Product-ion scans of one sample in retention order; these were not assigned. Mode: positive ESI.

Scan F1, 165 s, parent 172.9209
153.9830|5;154.0578|2;154.9874|2;155.1598|2;155.9750|4;156.0315|3;156.9190|2;158.0023|100;158.0939|4;158.9575|10;158.9704|4;159.0095|2;159.0216|8

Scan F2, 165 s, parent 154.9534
153.9614|2;153.9951|19;154.0436|4;154.0667|5;154.0785|3;154.9905|100;155.0641|2;155.0801|2;155.0999|3;155.1073|2;155.1560|3

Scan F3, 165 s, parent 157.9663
157.0026|1;157.0130|4;157.0457|4;157.0567|3;157.0832|23;157.0928|8;157.1080|2;157.1314|1;158.0022|56;158.0600|1;158.0954|100;158.1552|1

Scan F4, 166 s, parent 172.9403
149.9944|6;154.9650|5;154.9881|6;155.9637|3;157.9797|2;158.0014|100;158.9607|20;160.1097|3

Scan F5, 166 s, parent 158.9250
157.0818|100

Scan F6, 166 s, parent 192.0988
150.9354|13;151.0359|41;151.9479|18;151.9842|58;152.0378|14;152.9615|37;152.9717|6;152.9838|18;153.9418|5;153.9599|20;153.9700|5;153.9785|6;154.9662|100;154.9869|67;154.9968|31;155.0292|11;161.1953|9;162.0941|6;172.9479|5;172.9636|11;173.9744|5;174.0433|10;174.9751|5;175.0563|6;178.0078|6;178.9957|6

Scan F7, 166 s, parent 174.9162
158.0023|100;158.0350|2;158.9608|7;158.9661|15;159.0042|3;159.0238|3;159.9622|3

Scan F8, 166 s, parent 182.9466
156.1032|28;159.9685|53;164.0634|38;165.0498|100;165.9259|27;167.0149|48;171.1034|27;172.1110|73;174.9557|41;176.7844|27;178.9916|60;181.0730|40

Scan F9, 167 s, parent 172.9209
154.9686|4;158.0027|100;158.9624|12

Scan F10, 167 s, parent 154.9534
153.9970|45;154.0649|3;154.0782|3;154.0865|4;154.1340|3;154.1619|3;154.9896|100;155.0164|3;155.0645|5;155.0767|3;155.0862|3;155.1257|5;155.1530|5

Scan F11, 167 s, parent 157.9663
155.8878|100

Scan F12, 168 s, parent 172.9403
149.9867|3;155.0440|2;155.9014|2;155.9701|7;158.0028|100;158.9590|8;158.9674|4;159.0083|2;169.9508|3

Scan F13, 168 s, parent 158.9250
149.9894|100

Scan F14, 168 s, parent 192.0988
150.9200|6;150.9601|9;150.9704|5;151.0203|6;151.0330|25;151.0423|11;151.9463|20;151.9532|11;151.9792|36;152.9461|9;152.9634|44;152.9820|7;152.9938|6;153.0105|6;153.0323|7;153.9489|12;153.9582|17;153.9664|13;154.0056|6;154.9689|100;154.9858|83;155.0292|14;172.9572|10;172.9761|19;176.0322|5;178.9946|7

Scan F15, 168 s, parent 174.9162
156.1313|2;156.9203|3;156.9630|3;158.0014|100;158.1848|3;158.9561|4;158.9648|9;159.0018|3;159.9698|2

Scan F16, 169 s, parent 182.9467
151.1162|38;156.9928|100;162.1595|63;163.0130|42;165.0540|82;174.1264|38

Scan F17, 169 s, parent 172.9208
155.9734|7;158.0025|100;158.0445|2;158.9665|4

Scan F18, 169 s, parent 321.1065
277.0925|2;303.1414|100;304.1322|3;304.1447|11

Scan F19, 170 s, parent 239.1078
155.0064|3;155.9756|4;156.0107|52;156.9993|3;157.0096|4;180.0193|3;183.9848|2;184.0256|4;197.0002|4;197.9514|5;198.0053|6;198.0159|4;199.0010|8;199.0385|2;199.9997|100;200.9873|3;201.0063|8;201.0276|3;201.9922|3

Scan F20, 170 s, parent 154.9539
153.9629|9;153.9973|19;154.0088|9;154.0258|8;154.1010|4;154.9621|4;154.9873|100;154.9969|32;155.0740|4;155.0820|7;155.0915|6;155.1425|3;155.1535|3

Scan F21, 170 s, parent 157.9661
156.9455|2;157.0022|1;157.0414|3;157.0505|7;157.0765|8;157.0836|20;157.1049|2;157.1249|2;157.1382|1;158.0028|88;158.0284|1;158.0631|2;158.0947|100;158.1548|5

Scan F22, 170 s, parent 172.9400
154.9633|4;154.9837|3;155.0379|3;155.0837|5;155.9768|4;156.0236|3;157.1109|4;157.9931|21;158.0017|100;158.9617|32;158.9988|4

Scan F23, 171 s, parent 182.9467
151.9488|35;153.0874|38;166.8277|45;166.9712|35;167.0112|74;177.1093|30;178.9964|100

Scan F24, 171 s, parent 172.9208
153.9579|3;153.9638|3;154.0524|2;154.9726|6;155.1105|5;155.9733|6;156.9753|7;158.0012|100;158.9628|7;159.0116|3;164.0286|2

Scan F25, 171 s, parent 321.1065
238.8283|2;303.1419|100;304.1147|2;304.1473|7

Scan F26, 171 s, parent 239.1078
155.1075|2;155.9739|8;156.0106|41;183.9293|2;192.1121|2;196.9902|2;197.9500|6;198.0154|2;198.9041|4;199.0059|4;199.9356|4;200.0000|100;201.0032|7;201.0351|3;224.0347|3

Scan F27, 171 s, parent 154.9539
153.9940|15;154.0807|3;154.9601|6;154.9673|8;154.9882|100;155.0658|4;155.0750|3;155.0845|13;155.0939|14

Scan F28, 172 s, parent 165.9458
151.0345|55;151.0440|23;152.0314|24;155.9732|100;155.9842|37;159.1269|30;160.0510|38

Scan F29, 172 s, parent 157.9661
150.1444|100;152.0251|72;156.1160|76

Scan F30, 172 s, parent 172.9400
154.0788|3;154.9661|9;155.9761|3;156.0410|3;158.0019|100;158.9533|5;158.9641|3

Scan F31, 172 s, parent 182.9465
165.0517|100;167.0143|91;176.1203|60;178.9900|86

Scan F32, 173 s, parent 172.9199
154.9632|8;155.0288|3;155.9728|10;156.9234|4;157.9526|4;158.0014|100;158.9623|13;159.1033|4;161.1228|5

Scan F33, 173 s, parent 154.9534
153.9940|18;154.0033|8;154.0141|4;154.0629|3;154.0770|4;154.0868|3;154.1200|3;154.8147|3;154.9896|100;155.0776|10;155.0887|12;155.1100|3;155.1219|3;155.1557|4

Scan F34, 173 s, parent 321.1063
169.9872|2;203.0048|2;208.9882|3;210.8966|3;210.9960|4;217.0380|3;232.1461|4;236.9910|2;238.8792|3;239.8970|3;240.8292|4;240.8429|2;241.8870|4;242.8995|2;251.0468|2;280.9310|3;281.0441|3;303.1421|100;303.1547|24;303.9116|3;304.1443|17;304.1591|3;305.1331|2

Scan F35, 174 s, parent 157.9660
152.8973|100

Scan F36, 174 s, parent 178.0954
159.0078|88;160.0036|100;163.0771|61

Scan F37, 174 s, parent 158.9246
157.1528|100

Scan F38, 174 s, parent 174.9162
154.0215|3;154.0760|3;155.9695|3;155.9791|4;156.9280|3;158.0016|100;158.9571|9;158.9656|13;159.1080|7;160.0539|4

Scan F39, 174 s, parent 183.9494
153.0887|48;153.9608|78;154.0934|77;167.0149|100;169.9862|74

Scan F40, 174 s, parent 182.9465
159.9687|45;165.0907|66;166.0896|39;166.9807|38;167.0029|35;167.0124|100

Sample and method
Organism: Zostera marina
Study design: Eelgrass (Zostera marina) leaf surface and whole tissue metabolites were compared across extraction methods by LC-MS/MS to understand chemical defence against epiphytic yeasts. Surface extracts were obtained by C18 adsorption or isopropanol dipping, and whole leaf extracts by methanol extraction before and after surface removal.
Extract: leaf surface, isopropanol dipping
Method: UPLC-QTOF DDA MS/MS, 1 uL injection
Material: leaf
Title: Zostera 171106 CDWpeak 150-1200mz
Accession: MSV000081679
